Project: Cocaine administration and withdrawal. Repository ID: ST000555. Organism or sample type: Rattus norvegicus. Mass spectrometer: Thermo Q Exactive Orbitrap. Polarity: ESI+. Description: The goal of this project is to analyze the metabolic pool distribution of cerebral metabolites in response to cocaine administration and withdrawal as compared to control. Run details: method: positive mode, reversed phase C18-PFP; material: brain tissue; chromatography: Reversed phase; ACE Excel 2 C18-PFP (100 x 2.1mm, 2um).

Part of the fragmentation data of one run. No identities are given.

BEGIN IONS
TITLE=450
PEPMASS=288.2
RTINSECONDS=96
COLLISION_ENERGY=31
270.1 100
END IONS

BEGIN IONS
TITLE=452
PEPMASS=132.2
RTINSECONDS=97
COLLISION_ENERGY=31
86.1 100
END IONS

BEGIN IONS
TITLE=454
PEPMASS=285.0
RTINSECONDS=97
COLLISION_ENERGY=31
153.0 100
END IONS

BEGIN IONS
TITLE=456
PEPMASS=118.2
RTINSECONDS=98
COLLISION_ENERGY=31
72.1 100
END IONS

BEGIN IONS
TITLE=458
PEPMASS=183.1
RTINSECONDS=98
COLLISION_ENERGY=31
126.0 5
135.2 5
155.1 100
156.1 7
165.1 4
END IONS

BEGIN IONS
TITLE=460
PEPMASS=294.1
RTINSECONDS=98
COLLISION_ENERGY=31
276.2 100
END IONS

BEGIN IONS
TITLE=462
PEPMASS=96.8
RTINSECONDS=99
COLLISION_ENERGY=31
55.2 28
67.2 5
68.1 5
69.2 81
79.1 100
88.1 9
97.2 9
END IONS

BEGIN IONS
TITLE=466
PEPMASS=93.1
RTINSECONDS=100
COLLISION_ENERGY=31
57.1 11
75.1 100
END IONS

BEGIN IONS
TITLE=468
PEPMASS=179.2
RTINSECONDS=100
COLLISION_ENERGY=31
133.1 14
147.0 7
150.1 6
151.1 11
160.1 5
161.2 8
162.1 100
163.1 11
179.1 13
END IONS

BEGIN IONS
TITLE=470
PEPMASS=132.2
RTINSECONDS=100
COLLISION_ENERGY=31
86.1 100
END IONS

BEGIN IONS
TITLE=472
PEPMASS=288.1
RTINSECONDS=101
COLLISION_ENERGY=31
270.2 100
END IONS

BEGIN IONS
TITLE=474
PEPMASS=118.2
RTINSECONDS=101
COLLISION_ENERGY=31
72.1 100
END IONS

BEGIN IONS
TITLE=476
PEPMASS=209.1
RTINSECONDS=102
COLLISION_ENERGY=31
192.1 100
END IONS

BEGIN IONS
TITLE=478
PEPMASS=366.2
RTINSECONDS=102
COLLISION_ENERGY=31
236.1 100
348.2 8
END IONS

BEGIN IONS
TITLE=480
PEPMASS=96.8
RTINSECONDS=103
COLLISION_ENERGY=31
55.2 29
69.1 100
79.1 59
80.4 13
END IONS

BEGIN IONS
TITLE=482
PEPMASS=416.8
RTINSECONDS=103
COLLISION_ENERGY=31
192.0 24
209.2 100
END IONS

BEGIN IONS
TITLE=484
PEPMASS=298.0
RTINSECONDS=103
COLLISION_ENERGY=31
152.2 100
END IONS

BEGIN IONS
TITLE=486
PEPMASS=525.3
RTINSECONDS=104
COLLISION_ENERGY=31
185.0 11
314.2 4
415.4 16
424.3 10
433.4 22
507.5 17
516.4 100
END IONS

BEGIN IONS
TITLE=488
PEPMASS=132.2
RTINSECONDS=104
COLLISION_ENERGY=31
86.1 100
END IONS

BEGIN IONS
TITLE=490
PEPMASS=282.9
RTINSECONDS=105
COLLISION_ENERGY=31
137.1 100
END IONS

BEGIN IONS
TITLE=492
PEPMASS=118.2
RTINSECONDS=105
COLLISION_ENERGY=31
72.1 100
END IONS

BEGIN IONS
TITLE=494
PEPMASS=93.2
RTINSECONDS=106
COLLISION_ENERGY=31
57.1 11
75.0 100
END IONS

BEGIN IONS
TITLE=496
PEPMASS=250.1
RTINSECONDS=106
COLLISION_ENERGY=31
136.1 100
137.1 5
END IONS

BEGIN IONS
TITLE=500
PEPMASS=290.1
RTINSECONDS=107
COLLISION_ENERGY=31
272.2 100
END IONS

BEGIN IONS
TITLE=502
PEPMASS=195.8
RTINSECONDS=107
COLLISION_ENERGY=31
70.1 8
89.1 24
133.1 25
138.2 6
151.1 11
163.1 6
164.0 100
177.1 20
178.1 13
END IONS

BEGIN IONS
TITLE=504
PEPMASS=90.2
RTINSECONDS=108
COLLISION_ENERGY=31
60.3 4
61.4 16
62.1 29
72.0 100
73.2 5
END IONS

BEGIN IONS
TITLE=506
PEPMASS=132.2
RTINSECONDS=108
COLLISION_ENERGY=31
86.1 100
END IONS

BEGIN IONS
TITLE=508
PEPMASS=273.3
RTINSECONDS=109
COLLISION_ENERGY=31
86.1 24
116.2 7
129.2 7
215.2 9
223.3 100
241.2 7
242.3 4
243.1 18
244.1 6
249.7 5
254.1 5
255.1 8
260.3 9
267.0 6
END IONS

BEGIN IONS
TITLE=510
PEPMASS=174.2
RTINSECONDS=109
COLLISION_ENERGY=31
127.1 29
128.2 100
129.2 5
157.2 4
END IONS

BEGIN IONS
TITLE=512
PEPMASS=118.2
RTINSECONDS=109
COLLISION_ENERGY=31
72.1 100
END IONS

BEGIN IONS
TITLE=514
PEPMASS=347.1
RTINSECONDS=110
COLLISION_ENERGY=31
128.3 5
174.3 100
END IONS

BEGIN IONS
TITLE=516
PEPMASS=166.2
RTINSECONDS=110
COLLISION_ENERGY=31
120.2 100
END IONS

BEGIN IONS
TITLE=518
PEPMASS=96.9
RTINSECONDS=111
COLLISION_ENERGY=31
55.4 100
79.3 41
96.9 32
END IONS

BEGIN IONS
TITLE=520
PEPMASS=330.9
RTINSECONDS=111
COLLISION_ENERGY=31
120.1 6
166.1 100
END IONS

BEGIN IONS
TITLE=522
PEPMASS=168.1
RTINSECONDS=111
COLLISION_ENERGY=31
120.2 22
121.1 100
122.2 4
150.0 5
END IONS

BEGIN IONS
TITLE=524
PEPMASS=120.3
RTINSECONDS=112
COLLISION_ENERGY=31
72.4 5
74.1 37
75.2 4
79.1 6
93.1 85
94.2 11
102.0 38
103.1 43
120.1 100
END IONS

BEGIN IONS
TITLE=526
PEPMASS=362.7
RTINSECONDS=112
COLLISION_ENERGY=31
166.0 11
194.2 5
195.3 6
197.2 7
286.9 13
316.0 5
344.1 100
345.1 15
353.8 5
END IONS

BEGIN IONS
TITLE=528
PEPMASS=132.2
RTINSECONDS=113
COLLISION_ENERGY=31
86.1 100
END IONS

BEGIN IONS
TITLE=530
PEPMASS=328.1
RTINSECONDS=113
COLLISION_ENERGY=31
310.2 100
END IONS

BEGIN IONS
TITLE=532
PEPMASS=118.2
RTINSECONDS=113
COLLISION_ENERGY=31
72.1 100
END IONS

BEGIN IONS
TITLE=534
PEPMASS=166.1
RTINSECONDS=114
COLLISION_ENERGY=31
120.1 100
END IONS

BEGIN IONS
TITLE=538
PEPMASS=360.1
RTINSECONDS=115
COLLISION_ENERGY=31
180.1 5
198.1 100
END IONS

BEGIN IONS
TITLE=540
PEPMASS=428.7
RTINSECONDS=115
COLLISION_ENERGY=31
347.7 100
END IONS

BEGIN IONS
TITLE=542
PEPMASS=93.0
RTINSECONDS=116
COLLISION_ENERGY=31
57.2 14
75.1 100
END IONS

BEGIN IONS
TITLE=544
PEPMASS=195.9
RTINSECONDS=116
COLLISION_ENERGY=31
70.2 4
89.1 15
121.1 100
133.1 16
150.1 7
151.1 5
164.0 85
168.1 46
177.1 12
178.1 5
181.1 7
END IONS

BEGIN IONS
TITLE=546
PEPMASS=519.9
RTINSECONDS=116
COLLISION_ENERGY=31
196.1 100
357.9 25
END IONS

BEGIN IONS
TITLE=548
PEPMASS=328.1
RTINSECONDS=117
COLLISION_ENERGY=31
310.1 100
END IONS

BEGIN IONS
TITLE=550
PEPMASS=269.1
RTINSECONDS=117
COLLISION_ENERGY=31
206.0 14
223.1 28
252.0 100
253.1 4
END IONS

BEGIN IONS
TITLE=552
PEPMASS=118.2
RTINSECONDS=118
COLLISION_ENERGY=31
72.1 100
END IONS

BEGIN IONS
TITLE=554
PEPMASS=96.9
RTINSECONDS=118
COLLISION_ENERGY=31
55.2 25
69.1 84
79.1 100
97.2 8
END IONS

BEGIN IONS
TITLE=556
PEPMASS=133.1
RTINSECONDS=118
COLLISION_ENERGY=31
86.2 100
87.1 9
115.1 7
END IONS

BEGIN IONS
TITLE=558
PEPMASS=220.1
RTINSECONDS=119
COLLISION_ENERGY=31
90.1 38
116.0 4
184.1 24
202.1 100
END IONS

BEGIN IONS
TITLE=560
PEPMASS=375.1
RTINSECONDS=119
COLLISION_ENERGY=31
340.1 63
357.0 18
358.0 100
END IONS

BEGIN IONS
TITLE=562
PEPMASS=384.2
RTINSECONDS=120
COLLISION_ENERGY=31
252.2 100
253.1 5
END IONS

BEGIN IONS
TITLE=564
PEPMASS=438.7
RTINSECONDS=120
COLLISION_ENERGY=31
152.1 40
196.3 23
223.2 100
276.2 17
319.4 28
373.3 14
417.3 17
420.0 28
421.0 44
422.9 13
428.9 35
429.6 17
430.3 36
431.0 11
END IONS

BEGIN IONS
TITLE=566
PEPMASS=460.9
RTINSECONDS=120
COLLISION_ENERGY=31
242.1 100
443.3 9
END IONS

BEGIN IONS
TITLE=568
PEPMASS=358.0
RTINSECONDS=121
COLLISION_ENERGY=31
196.2 100
267.1 5
269.1 11
340.1 43
341.2 7
END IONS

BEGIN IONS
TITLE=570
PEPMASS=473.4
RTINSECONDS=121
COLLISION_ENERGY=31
156.3 10
157.1 75
158.2 13
185.1 100
186.2 11
196.1 45
249.1 7
256.1 15
280.4 5
358.0 19
427.9 7
435.0 11
455.5 29
458.1 7
END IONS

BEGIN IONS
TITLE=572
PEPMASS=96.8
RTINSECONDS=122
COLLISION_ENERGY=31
55.1 56
68.3 10
69.2 58
79.2 100
END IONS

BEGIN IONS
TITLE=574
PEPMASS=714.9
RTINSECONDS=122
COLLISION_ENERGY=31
357.9 100
519.9 15
552.1 18
605.1 12
612.4 11
653.0 12
668.6 23
673.4 12
677.6 18
696.3 32
697.2 23
704.9 26
705.5 11
706.5 16
END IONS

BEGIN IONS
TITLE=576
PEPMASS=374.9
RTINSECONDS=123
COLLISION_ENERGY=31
289.6 22
299.0 17
314.1 16
331.6 27
340.2 48
341.9 16
343.9 22
356.2 67
357.2 95
358.0 100
360.4 21
364.9 18
365.8 18
368.0 22
END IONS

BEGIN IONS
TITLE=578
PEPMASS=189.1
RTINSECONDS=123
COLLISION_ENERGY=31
132.1 20
143.1 100
171.0 57
END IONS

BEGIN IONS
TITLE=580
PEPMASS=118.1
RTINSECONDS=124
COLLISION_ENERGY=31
72.1 100
END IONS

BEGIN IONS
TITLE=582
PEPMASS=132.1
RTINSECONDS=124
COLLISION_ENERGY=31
86.1 100
END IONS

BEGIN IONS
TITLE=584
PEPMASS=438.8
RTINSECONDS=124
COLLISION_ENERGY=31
135.0 5
152.1 32
223.1 100
224.1 13
END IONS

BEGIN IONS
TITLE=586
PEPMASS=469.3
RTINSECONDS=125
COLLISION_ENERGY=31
157.1 78
158.3 6
185.0 100
186.1 18
256.2 12
280.2 7
419.2 6
423.4 7
442.4 5
448.3 4
450.3 6
451.5 32
454.0 20
END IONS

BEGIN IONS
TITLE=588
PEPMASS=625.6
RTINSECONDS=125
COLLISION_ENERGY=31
391.3 7
419.0 10
503.4 60
504.3 15
532.2 9
540.2 14
557.9 9
563.3 9
564.0 100
572.0 20
579.6 14
607.3 20
608.0 23
613.6 7
END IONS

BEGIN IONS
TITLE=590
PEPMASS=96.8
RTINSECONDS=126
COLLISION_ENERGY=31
55.1 59
67.1 6
68.6 21
69.2 94
79.1 100
88.2 5
END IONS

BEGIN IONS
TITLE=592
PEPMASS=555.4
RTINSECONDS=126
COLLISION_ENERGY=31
343.2 7
392.2 10
397.1 6
406.4 5
415.2 21
445.4 7
457.8 6
472.8 11
478.5 7
527.6 5
528.4 5
537.2 28
543.3 100
END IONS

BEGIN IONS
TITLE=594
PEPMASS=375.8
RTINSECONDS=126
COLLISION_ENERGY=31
156.2 15
157.2 100
185.1 88
207.1 48
235.0 57
242.1 14
252.6 13
271.3 13
280.2 23
330.8 22
335.0 17
336.3 43
358.1 17
364.8 18
END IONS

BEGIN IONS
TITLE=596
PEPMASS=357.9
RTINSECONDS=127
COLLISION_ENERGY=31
196.1 58
267.2 18
269.1 100
295.2 18
298.0 49
311.3 45
314.2 22
315.2 25
326.0 33
329.1 22
339.2 62
340.2 54
341.2 21
348.9 17
END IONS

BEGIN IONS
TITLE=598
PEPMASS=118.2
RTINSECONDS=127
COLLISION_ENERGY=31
72.1 100
END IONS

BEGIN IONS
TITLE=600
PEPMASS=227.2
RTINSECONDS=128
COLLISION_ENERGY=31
100.1 6
209.2 100
210.3 5
END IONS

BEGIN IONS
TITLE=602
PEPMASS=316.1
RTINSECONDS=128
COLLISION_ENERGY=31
270.1 100
271.1 14
END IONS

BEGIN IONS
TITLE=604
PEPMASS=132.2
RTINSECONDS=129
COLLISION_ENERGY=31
86.1 100
END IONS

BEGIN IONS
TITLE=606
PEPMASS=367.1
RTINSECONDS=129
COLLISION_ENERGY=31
229.1 12
331.1 11
349.1 100
END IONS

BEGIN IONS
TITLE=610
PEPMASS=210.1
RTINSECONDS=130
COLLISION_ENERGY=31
191.1 28
192.1 100
193.1 42
END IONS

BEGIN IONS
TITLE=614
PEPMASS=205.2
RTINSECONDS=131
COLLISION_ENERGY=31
188.2 100
END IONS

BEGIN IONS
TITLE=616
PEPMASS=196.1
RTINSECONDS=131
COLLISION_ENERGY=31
137.1 45
154.1 100
179.2 5
END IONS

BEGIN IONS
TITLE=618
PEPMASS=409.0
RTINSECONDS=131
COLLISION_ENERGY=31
188.1 29
205.1 100
END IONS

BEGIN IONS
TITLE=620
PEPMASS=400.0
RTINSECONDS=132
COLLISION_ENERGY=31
188.1 20
189.1 5
205.1 100
206.0 24
END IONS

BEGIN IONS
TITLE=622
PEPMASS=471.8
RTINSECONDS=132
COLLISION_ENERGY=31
152.1 27
223.1 100
224.1 11
454.2 4
END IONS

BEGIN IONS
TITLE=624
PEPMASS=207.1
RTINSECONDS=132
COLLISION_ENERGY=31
189.1 100
190.1 11
END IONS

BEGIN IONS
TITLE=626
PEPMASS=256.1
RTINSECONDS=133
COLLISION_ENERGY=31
239.1 100
END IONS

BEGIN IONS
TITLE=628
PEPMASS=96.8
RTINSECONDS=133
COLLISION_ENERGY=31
55.1 23
67.0 11
69.1 96
79.1 100
END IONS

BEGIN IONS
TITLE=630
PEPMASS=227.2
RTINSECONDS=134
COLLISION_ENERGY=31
100.2 6
209.2 100
END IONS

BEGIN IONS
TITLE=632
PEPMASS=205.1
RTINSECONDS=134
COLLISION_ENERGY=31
188.2 100
END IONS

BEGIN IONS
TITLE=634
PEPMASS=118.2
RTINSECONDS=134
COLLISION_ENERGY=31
72.1 100
END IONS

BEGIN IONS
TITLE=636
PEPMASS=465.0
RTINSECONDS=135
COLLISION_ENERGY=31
189.1 9
395.2 5
409.4 8
438.1 7
444.2 100
446.4 7
452.8 32
END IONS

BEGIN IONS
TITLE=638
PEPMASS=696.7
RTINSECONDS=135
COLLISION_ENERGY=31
317.2 14
446.3 16
536.0 27
545.0 85
575.4 13
602.6 31
622.1 36
631.0 56
640.0 41
665.6 13
674.4 28
678.7 39
687.6 100
688.4 11
END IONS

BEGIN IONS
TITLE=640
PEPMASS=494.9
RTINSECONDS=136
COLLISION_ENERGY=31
169.2 5
240.8 23
338.9 13
403.8 34
430.7 5
431.4 5
438.2 4
443.4 6
452.4 24
479.0 13
480.2 100
481.3 19
END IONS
